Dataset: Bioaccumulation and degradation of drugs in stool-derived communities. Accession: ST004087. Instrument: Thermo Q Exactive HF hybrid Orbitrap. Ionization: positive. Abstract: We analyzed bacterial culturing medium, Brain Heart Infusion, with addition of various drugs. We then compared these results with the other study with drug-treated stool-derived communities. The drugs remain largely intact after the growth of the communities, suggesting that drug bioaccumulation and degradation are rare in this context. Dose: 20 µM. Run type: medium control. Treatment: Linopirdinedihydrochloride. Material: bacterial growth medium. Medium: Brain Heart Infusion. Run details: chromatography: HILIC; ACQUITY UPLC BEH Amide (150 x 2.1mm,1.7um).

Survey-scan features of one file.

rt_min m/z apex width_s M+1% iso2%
2.30 87.100 3.6e6 1 - -
2.30 528.995 2.2e6 2 - -
2.30 130.065 1.9e6 3 - -
2.30 437.216 1.8e6 4 - -
2.30 331.117 1.4e6 2 - -
2.30 201.089 1.4e6 3 - -
2.30 114.893 1.4e6 3 - -
2.30 79.990 8.7e5 3 - -
2.30 117.102 8.7e5 2 - -
2.30 554.337 7.2e5 6 - -
2.31 409.921 4.0e6 2 - -
2.31 131.118 3.7e6 3 - -
2.31 206.886 3.0e6 2 - -
2.31 433.245 2.4e6 3 - -
2.31 124.923 1.8e6 3 - -
2.31 404.135 1.8e6 3 - -
2.31 114.092 1.6e6 4 - -
2.31 602.366 9.7e5 3 - -
2.32 399.260 2.4e6 4 - -
2.32 461.026 2.0e6 2 - -
2.32 252.046 1.8e6 4 - -
2.32 293.973 1.6e6 2 - -
2.32 465.175 1.5e6 2 - -
2.32 471.201 1.5e6 3 - -
2.32 377.935 1.4e6 2 - -
2.32 302.150 1.3e6 3 - -
2.32 292.845 1.3e6 2 - -
2.32 249.127 1.1e6 2 - -
2.32 365.193 1.0e6 2 - -
2.32 488.097 1.0e6 2 - -
2.32 543.859 9.5e5 2 - -
2.32 403.149 9.3e5 3 - -
2.32 158.118 6.6e5 3 - -
2.32 125.071 4.8e5 3 - -
2.32 290.847 4.6e6 3 - -
2.32 265.112 3.6e6 3 15 -
2.32 173.129 2.4e6 3 - -
2.32 427.219 1.9e6 2 - -
2.32 345.184 1.7e6 2 - -
2.32 459.898 1.6e6 2 - -
2.32 302.521 9.8e5 5 - -
2.32 280.819 6.9e5 2 - -
2.32 441.234 5.4e5 3 - -
2.33 132.528 2.8e6 2 - -
2.33 131.678 2.6e6 2 - -
2.33 524.308 1.8e6 3 31 -
2.33 242.161 1.4e6 4 - -
2.33 195.161 1.3e6 3 - -
2.33 469.189 6.5e5 5 - -
2.33 75.032 5.5e5 2 - -
2.34 209.128 2.7e6 2 - -
2.34 431.232 1.7e6 2 - -
2.34 227.152 1.4e6 2 - -
2.34 548.307 8.7e5 3 - -
2.34 494.261 4.4e5 2 - -
2.35 295.165 2.3e6 3 - -
2.35 300.041 1.9e6 2 - -
2.35 305.066 1.7e6 3 - -
2.35 618.258 1.4e6 2 - -
2.35 569.771 1.3e6 2 44 -
2.35 359.229 9.6e5 4 - -
2.35 70.066 7.1e5 3 - -
2.35 391.208 6.9e5 3 - -
2.35 171.149 6.0e5 4 - -
2.35 262.085 4.7e5 2 - -
2.35 114.066 3.5e5 2 - -
2.36 203.223 4.4e6 3 13 -
2.36 69.070 2.7e6 3 - -
2.36 360.192 1.7e6 2 - -
2.36 711.360 1.6e6 2 65 -
2.36 196.097 1.6e6 2 - -
2.36 550.793 1.5e6 2 77 -
2.36 227.139 1.3e6 2 - -
2.36 230.152 1.1e6 2 - -
2.36 292.165 8.7e5 2 - -
2.36 600.246 8.3e5 2 - -
2.36 397.184 7.5e5 2 - -
2.36 656.215 6.3e5 2 - -
2.36 327.143 5.6e5 3 - -
2.37 144.102 3.4e6 2 - -
2.37 182.081 2.9e6 2 - -
2.37 233.044 2.2e6 2 - -
2.37 368.122 1.6e6 3 - -
2.37 588.350 1.6e6 3 34 -
2.37 631.345 1.3e6 2 48 -
2.37 384.189 1.0e6 2 - -
2.37 239.114 9.6e5 2 - -
2.37 196.181 8.5e5 2 - -
2.37 765.487 8.4e5 2 - -
2.37 213.123 8.4e5 2 - -
2.37 264.111 7.2e5 3 - -
2.37 445.211 5.1e5 2 - -
2.37 132.094 4.1e6 2 - -
2.37 360.132 3.1e6 2 - -
2.37 212.139 2.0e6 2 - -
2.37 160.097 1.8e6 2 - -
2.37 356.158 1.6e6 2 - -
2.37 270.156 1.6e6 2 - -
2.37 404.158 5.5e5 2 - -
2.37 169.097 4.3e5 2 - -
2.38 313.127 4.0e6 2 - -
2.38 320.164 3.4e6 2 - -
2.38 838.445 3.0e6 2 63 -
2.38 318.202 2.2e6 2 - -
2.38 132.113 2.1e6 2 - -
2.38 461.260 1.9e6 3 - -
2.38 617.329 1.8e6 2 - -
2.38 614.306 1.6e6 5 - -
2.38 87.094 1.5e6 2 - -
2.38 358.120 1.5e6 2 - -
2.38 479.297 9.6e5 2 - -
2.38 689.434 9.6e5 2 - -
2.38 228.161 6.2e5 2 - -
2.38 331.169 4.6e5 2 - -
2.38 425.276 4.3e5 2 - -
2.39 326.208 3.5e6 4 - -
2.39 553.298 3.5e6 3 35 -
2.39 275.171 3.3e6 1 - -
2.39 346.234 2.3e6 3 - -
2.39 547.298 1.4e6 3 - -
2.39 329.182 3.2e6 2 - -
2.39 118.450 2.3e6 4 - -
2.39 821.440 1.9e6 2 - -
2.39 104.071 1.7e6 3 - -
2.40 236.162 3.1e6 2 - -
2.40 443.286 2.7e6 3 - -
2.40 257.147 2.4e6 3 - -
2.40 140.068 2.2e6 3 - -
2.42 70.066 2.6e6 3 - -
2.42 405.271 1.6e6 2 - -
2.42 326.148 4.2e6 2 - -
2.42 62.061 3.8e6 2 - -
2.42 292.166 3.6e6 2 - -
2.42 600.247 3.4e6 2 - -
2.42 300.192 2.2e6 2 - -
2.42 392.230 1.1e6 2 - -
2.43 208.181 4.2e6 2 - -
2.43 635.340 4.0e6 4 62 -
2.43 805.391 2.5e6 2 55 -
2.43 181.097 2.0e6 3 - -
2.43 673.296 1.8e6 4 - -
2.43 243.109 1.6e6 4 - -
2.43 151.057 1.4e6 1 - -
2.43 876.402 1.4e6 2 - -
2.43 366.202 1.4e6 5 - -
2.43 389.240 1.3e6 2 - -
2.43 284.197 1.2e6 1 - -
2.43 64.038 1.2e6 2 - -
2.43 399.260 1.1e6 2 - -
2.43 383.229 9.4e5 2 - -
2.43 378.214 7.6e5 2 - -
2.43 419.726 7.2e5 2 - -
2.43 502.324 7.1e5 2 - -
2.44 747.338 3.2e6 2 30 -
2.44 518.265 2.0e6 2 - -
2.44 510.329 1.8e6 2 - -
2.44 357.177 1.4e6 3 - -
2.44 87.027 1.4e6 2 - -
2.44 106.049 1.3e6 2 - -
2.44 105.057 1.3e6 2 - -
2.44 450.245 1.3e6 2 - -
2.44 814.456 1.3e6 2 - -
2.44 486.293 1.3e6 2 - -
2.44 145.097 1.3e6 2 - -
2.44 100.076 1.1e6 5 - -
2.44 610.356 9.9e5 2 - -
2.44 415.255 9.2e5 4 - -
2.44 352.187 9.1e5 4 - -
2.44 371.193 8.9e5 2 - -
2.44 380.193 8.3e5 2 - -
2.44 182.985 7.0e5 3 - -
2.44 442.266 6.2e5 2 - -
2.44 74.024 4.8e5 1 - -
2.44 205.097 4.2e5 3 - -
2.44 276.134 2.6e6 2 - -
2.44 417.213 2.1e6 2 - -
2.44 554.333 1.8e6 2 - -
2.44 796.364 1.7e6 2 56 -
2.44 61.011 1.5e6 2 - -
2.44 254.161 1.4e6 2 - -
2.44 141.082 1.4e6 2 - -
2.44 306.147 1.2e6 2 - -
2.44 314.208 9.5e5 2 - -
2.44 401.287 8.9e5 2 - -
2.44 297.156 5.0e5 2 - -
2.44 364.189 5.0e5 2 - -
2.44 345.145 4.5e5 2 - -
2.44 741.393 3.2e5 2 - -
2.45 195.161 2.7e6 2 - -
2.45 553.334 2.0e6 4 - -
2.45 242.114 1.8e6 2 - -
2.45 221.092 1.3e6 2 - -
2.45 241.155 7.3e5 2 - -
2.45 112.103 7.1e5 2 - -
2.45 795.425 6.8e5 2 - -
2.45 233.113 4.2e5 2 - -
2.46 619.291 4.6e6 3 39 -
2.46 126.103 9.1e5 2 - -
2.46 382.245 5.6e5 2 - -
2.46 444.282 5.0e5 2 - -
2.46 300.203 4.7e5 2 - -
2.46 295.177 4.0e5 2 - -
2.46 368.229 4.0e5 3 - -
2.46 185.092 3.9e5 2 - -
2.46 189.087 3.3e5 2 - -
2.46 72.488 2.6e6 2 - -
2.46 274.176 1.7e6 2 - -
2.46 72.490 1.5e6 2 - -
2.46 326.705 1.4e6 2 - -
2.46 652.905 1.3e6 2 - -
2.46 157.097 1.3e6 3 - -
2.46 155.082 1.2e6 2 - -
2.46 163.098 1.1e6 2 - -
2.46 163.102 8.1e5 2 - -
2.46 280.137 7.7e5 3 - -
2.46 263.171 7.7e5 2 - -
2.46 72.600 7.4e5 2 - -
2.46 254.114 6.2e5 2 - -
2.46 217.118 5.9e5 3 - -
2.46 229.093 5.7e5 2 - -
2.46 440.250 5.2e5 2 - -
2.46 312.192 4.8e5 4 - -
2.46 229.118 4.3e5 2 - -
2.46 84.266 4.3e5 2 - -
2.46 289.118 4.1e5 3 - -
2.46 706.323 4.1e5 2 - -
2.46 244.129 3.8e5 2 - -
2.46 130.050 3.3e5 2 - -
2.47 378.202 3.6e6 2 18 -
2.47 286.176 3.5e6 2 13 -
2.47 74.097 2.6e6 6 - -
2.47 472.277 2.2e6 2 - -
2.47 546.293 2.1e6 2 23 -
2.47 330.203 2.1e6 2 22 -
2.47 270.156 1.8e6 3 - -
2.47 86.060 1.7e6 3 - -
2.47 357.213 1.3e6 3 - -
2.47 449.240 1.3e6 3 - -
2.47 698.409 1.2e6 3 38 -
2.47 84.081 1.2e6 3 - -
2.47 289.140 1.1e6 2 - -
2.47 429.271 1.1e6 6 - -
2.47 470.298 9.7e5 4 - -
2.47 103.087 8.9e5 2 - -
2.47 365.192 8.8e5 3 - -
2.47 359.229 7.1e5 4 - -
2.47 218.102 7.0e5 3 - -
2.47 88.112 6.9e5 5 - -
2.47 158.081 6.9e5 3 - -
2.47 201.124 6.1e5 4 - -
2.47 176.092 5.1e5 2 - -
2.47 723.440 4.8e5 2 - -
2.47 147.090 4.7e5 2 - -
2.47 198.124 4.7e5 2 - -
2.47 118.597 4.5e5 2 - -
2.47 525.304 4.2e5 2 - -
2.47 385.208 4.1e5 3 - -
2.48 411.260 4.0e6 3 23 -
2.48 659.340 3.3e6 3 43 -
2.48 181.097 3.0e6 3 10 -
2.48 780.390 2.4e6 2 39 -
2.48 130.086 2.4e6 3 - -
2.48 245.125 1.6e6 2 - -
2.48 373.245 1.6e6 4 - -
2.48 245.150 1.5e6 3 - -
2.48 262.119 1.4e6 2 - -
2.48 187.108 1.3e6 3 - -
2.48 367.150 1.0e6 2 - -
2.48 447.227 7.5e5 3 - -
2.48 620.274 5.4e5 2 50 -
2.48 74.931 5.2e5 2 - -
2.48 226.082 4.6e5 2 - -
2.48 402.235 4.3e5 2 - -
2.48 294.154 3.9e5 1 - -
2.48 375.224 3.3e5 3 - -
2.49 686.399 3.4e6 2 44 8
2.49 245.161 1.8e6 2 - -
2.49 681.322 1.8e6 4 28 -
2.49 122.064 1.0e6 2 - -
2.49 141.066 9.8e5 2 - -
2.49 328.139 9.4e5 4 20 -
2.49 224.176 8.4e5 2 - -
2.49 354.200 7.0e5 3 - -
2.49 310.174 6.7e5 2 - -
2.49 183.113 6.3e5 2 - -
2.49 156.077 5.4e5 2 - -
2.49 105.037 5.3e5 2 - -
2.49 316.150 3.9e5 3 - -
2.49 226.119 3.6e5 2 - -
2.49 524.308 3.3e5 4 - -
2.49 225.121 3.5e6 2 7 -
2.49 551.300 2.0e6 2 58 -
2.49 243.134 1.8e6 3 - -
2.49 222.121 1.1e6 2 - -
2.49 89.071 1.0e6 2 - -
2.49 181.058 9.0e5 2 - -
2.49 562.291 8.3e5 3 68 -
2.49 134.113 6.9e5 2 - -
2.49 194.022 5.9e5 2 - -
2.49 588.303 3.5e5 2 - -
2.50 573.282 1.3e6 2 65 -
2.50 525.267 1.3e6 4 28 -
2.51 247.103 1.6e6 5 - -
2.51 124.087 1.2e6 6 - -
2.51 607.275 1.2e6 2 66 -
2.51 315.090 9.6e5 4 - -
2.51 259.103 7.2e5 2 - -
2.51 245.090 7.0e5 2 - -
2.51 641.270 6.7e5 3 58 -
2.51 675.263 4.0e5 2 82 -
2.51 709.256 3.8e5 2 - -
2.51 245.051 3.7e6 2 - -
2.51 185.115 2.8e6 4 - -
2.51 313.038 2.4e6 2 - -
2.51 381.026 1.7e6 2 8 -
2.51 547.249 1.4e6 2 30 -
2.51 136.076 1.1e6 3 - -
2.51 176.066 1.0e6 4 - -
2.51 165.055 9.2e5 3 - -
2.51 350.121 7.9e5 3 - -
2.51 267.072 7.0e5 2 - -
2.51 201.087 6.8e5 3 - -
2.51 569.231 6.8e5 2 - -
2.51 165.014 6.0e5 3 - -
2.51 383.078 5.8e5 3 - -
2.51 335.059 5.4e5 2 - -
2.51 449.013 5.1e5 2 - -
2.51 327.090 4.8e5 2 - -
2.51 236.112 4.6e5 2 - -
2.51 101.003 4.4e5 4 - -
2.51 517.001 4.3e5 2 - -
2.51 395.078 3.3e5 2 - -
2.52 434.000 4.3e6 2 12 -
2.52 362.020 3.3e6 2 11 -
2.52 501.987 2.6e6 2 12 -
2.52 87.044 2.4e6 1 - -
2.52 294.033 2.1e6 2 - -
2.52 301.111 9.6e5 2 - -
2.52 430.008 8.7e5 2 - -
2.52 505.073 6.0e5 2 - -
2.52 215.127 5.9e5 3 - -
2.52 105.043 5.5e5 4 - -
2.52 132.003 5.3e5 3 - -
2.52 573.061 5.2e5 2 - -
2.52 773.937 4.7e5 2 - -
2.52 497.995 3.6e5 2 - -
2.52 725.286 3.5e5 2 - -
2.52 637.218 3.4e5 2 - -
2.53 498.901 4.1e6 3 10 -
2.53 86.060 4.0e6 2 - -
2.53 566.889 2.5e6 3 15 -
2.53 569.975 1.5e6 2 - -
2.53 634.876 1.4e6 3 - -
2.53 702.864 1.1e6 3 - -
2.53 637.962 9.4e5 2 - -
2.53 170.100 7.8e5 2 - -
2.53 838.838 7.8e5 3 - -
2.53 119.084 7.2e5 3 - -
2.53 437.086 7.0e5 2 - -
2.53 770.851 6.9e5 3 - -
2.53 703.304 6.1e5 4 26 -
2.53 705.950 5.6e5 2 - -
2.53 523.213 4.6e5 2 - -
2.53 369.099 4.0e5 2 - -
2.53 203.077 3.7e5 2 - -
2.53 841.924 3.3e5 2 - -
2.53 130.086 2.6e6 1 - -
2.53 413.088 3.6e5 3 - -
2.54 126.137 3.0e6 3 - -
2.54 369.062 1.5e6 2 - -
2.54 313.075 8.9e5 3 - -
2.54 399.235 8.7e5 3 - -
2.54 206.040 8.5e5 3 - -
2.54 345.101 8.4e5 3 - -
2.54 80.131 6.1e5 4 - -
2.54 555.245 5.5e5 6 - -
2.54 449.049 5.5e5 2 - -
2.54 437.049 5.4e5 2 - -
2.54 218.152 5.4e5 4 - -
2.54 577.226 5.1e5 4 - -
2.54 381.062 5.1e5 3 - -
2.54 589.146 4.9e5 2 - -
2.54 274.027 4.0e5 2 - -
2.54 351.997 3.8e5 2 - -
2.54 649.926 3.5e5 2 - -
2.55 146.118 4.4e6 4 8 -
2.55 148.035 4.1e6 2 - -
2.55 301.075 3.2e6 2 10 -
2.55 228.022 3.2e6 2 - -
2.55 377.976 3.1e6 2 - -
2.55 433.242 2.0e6 5 - -
2.55 445.963 1.7e6 2 - -
2.55 180.074 1.6e6 3 - -
2.55 236.072 1.6e6 4 - -
2.55 216.022 1.5e6 2 - -
2.55 277.113 1.3e6 3 - -
2.55 513.951 9.8e5 2 - -
2.55 296.158 9.6e5 3 - -
2.55 263.098 7.9e5 3 - -
2.55 209.092 7.6e5 4 - -
